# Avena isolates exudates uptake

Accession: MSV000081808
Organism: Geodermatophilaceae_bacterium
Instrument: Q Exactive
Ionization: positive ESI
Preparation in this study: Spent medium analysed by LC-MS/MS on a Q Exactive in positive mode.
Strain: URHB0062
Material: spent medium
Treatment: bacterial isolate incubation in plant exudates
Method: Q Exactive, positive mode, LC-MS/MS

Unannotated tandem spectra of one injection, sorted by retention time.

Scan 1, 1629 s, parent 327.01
- major, over 10%: 98.9849 174.9927 250.9996
- minor, up to 10%: 109.0066 149.8730

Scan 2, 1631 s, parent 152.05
- major, over 10%: 58.0662 59.0741 152.0477
- minor, up to 10%: 100.9313 110.9732 140.9760 148.8573

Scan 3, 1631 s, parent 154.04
- major, over 10%: 58.0662 59.0740 95.0612 131.9617 136.1387 149.9725

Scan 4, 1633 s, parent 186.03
- major, over 10%: 88.0225 163.0187 181.0292
- minor, up to 10%: 83.0865 88.9400 113.8798 130.9391 139.0190

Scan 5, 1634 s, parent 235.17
- major, over 10%: 128.9539 235.1700
- minor, up to 10%: 50.9676 59.9736 134.1464 144.9937 179.1075

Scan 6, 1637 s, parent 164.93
- major, over 10%: 62.9827 119.0197 142.0353 164.9307
- minor, up to 10%: 87.0919 137.0302 160.0456

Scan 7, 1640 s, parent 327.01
- major, over 10%: 98.9850 174.9925 251.0004
- minor, up to 10%: 76.0469 256.9622 257.2584

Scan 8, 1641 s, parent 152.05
- major, over 10%: 58.0662 59.0741 152.0478
- minor, up to 10%: 88.1063 93.0707

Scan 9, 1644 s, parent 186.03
- major, over 10%: 88.0224 163.0187 181.0293
- minor, up to 10%: 70.0662 83.0866 128.9542 130.9394 141.8165

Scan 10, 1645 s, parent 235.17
- major, over 10%: 128.9540 235.1699
- minor, up to 10%: 87.8615 112.0738 140.8207 144.9937

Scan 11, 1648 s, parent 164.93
- major, over 10%: 62.9827 119.0197 142.0354 160.0465 164.9306
- minor, up to 10%: 124.0249 133.8822 137.0297

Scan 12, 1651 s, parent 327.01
- major, over 10%: 98.9850 174.9927 251.0016
- minor, up to 10%: 83.8714 86.1100 114.8925 118.1064

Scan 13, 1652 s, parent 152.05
- major, over 10%: 58.0663 59.0741 152.0477
- minor, up to 10%: 65.0617 71.9277 73.0988 125.1396

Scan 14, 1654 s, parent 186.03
- major, over 10%: 88.0224 163.0187 181.0292
- minor, up to 10%: 83.0863 90.9219 121.0088 128.9545 138.0551

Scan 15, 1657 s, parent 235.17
- major, over 10%: 128.9542 235.1699
- minor, up to 10%: 55.9008 100.0365 133.9498 144.9933 159.8855 179.1072

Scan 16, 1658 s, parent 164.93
- major, over 10%: 62.9828 119.0197 142.0356 160.0462 164.9307
- minor, up to 10%: 86.0998 113.0480 131.8620

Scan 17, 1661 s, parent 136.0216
- major, over 10%: 136.0221
- minor, up to 10%: 62.9828 66.9183 73.0659

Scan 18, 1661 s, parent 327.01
- major, over 10%: 98.9850 174.9928 251.0009
- minor, up to 10%: 128.9541 197.8860 212.8354 244.9333

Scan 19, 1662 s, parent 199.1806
- major, over 10%: 69.0708 74.0974 100.0763 111.1174 175.9860 199.1812
- minor, up to 10%: 60.0819 72.0452 83.0864 95.0610 116.9729 117.1025 154.1344 157.9747

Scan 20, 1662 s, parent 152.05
- major, over 10%: 58.0662 59.0740 152.0477
- minor, up to 10%: 68.0466 88.1067

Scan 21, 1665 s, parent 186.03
- major, over 10%: 88.0224 163.0186 181.0291
- minor, up to 10%: 52.9253 77.8904 83.0865 95.0826 128.9540 138.0555 139.0181

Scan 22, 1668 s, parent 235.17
- major, over 10%: 128.9539 144.9934 235.1698
- minor, up to 10%: 57.0709 62.9949 82.9560

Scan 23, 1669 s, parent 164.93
- major, over 10%: 119.0195 142.0353 160.0467 164.9305
- minor, up to 10%: 62.9828 137.0304 143.0362 144.8812

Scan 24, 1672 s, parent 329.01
- major, over 10%: 98.9849 174.9928 176.9894 252.9977
- minor, up to 10%: 54.0369 194.8801 196.0976 212.8132 251.0002 296.9193

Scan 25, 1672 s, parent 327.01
- major, over 10%: 98.9849 174.9926 251.0006
- minor, up to 10%: 60.9248 101.9277 128.9538 191.9991 232.7887

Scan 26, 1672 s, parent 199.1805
- major, over 10%: 69.0708 74.0973 100.0763 111.1174 199.1812
- minor, up to 10%: 72.0452 95.0610 116.9732 154.1339 157.9751 169.8168 175.9857 177.9932

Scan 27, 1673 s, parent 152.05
- major, over 10%: 58.0661 59.0740 152.0476
- minor, up to 10%: 91.0552

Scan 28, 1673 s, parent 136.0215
- major, over 10%: 136.0220
- minor, up to 10%: 62.9828 71.5035 111.3053 125.3660

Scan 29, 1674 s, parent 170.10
- major, over 10%: 72.0453 89.0717 170.0969
- minor, up to 10%: 83.0864 92.0504

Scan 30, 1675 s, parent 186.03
- major, over 10%: 88.0224 163.0186 181.0293
- minor, up to 10%: 58.9569 83.0863 83.9484 121.0082 128.9537 130.9387 138.0553 139.0190 142.0695 145.0081 146.0786
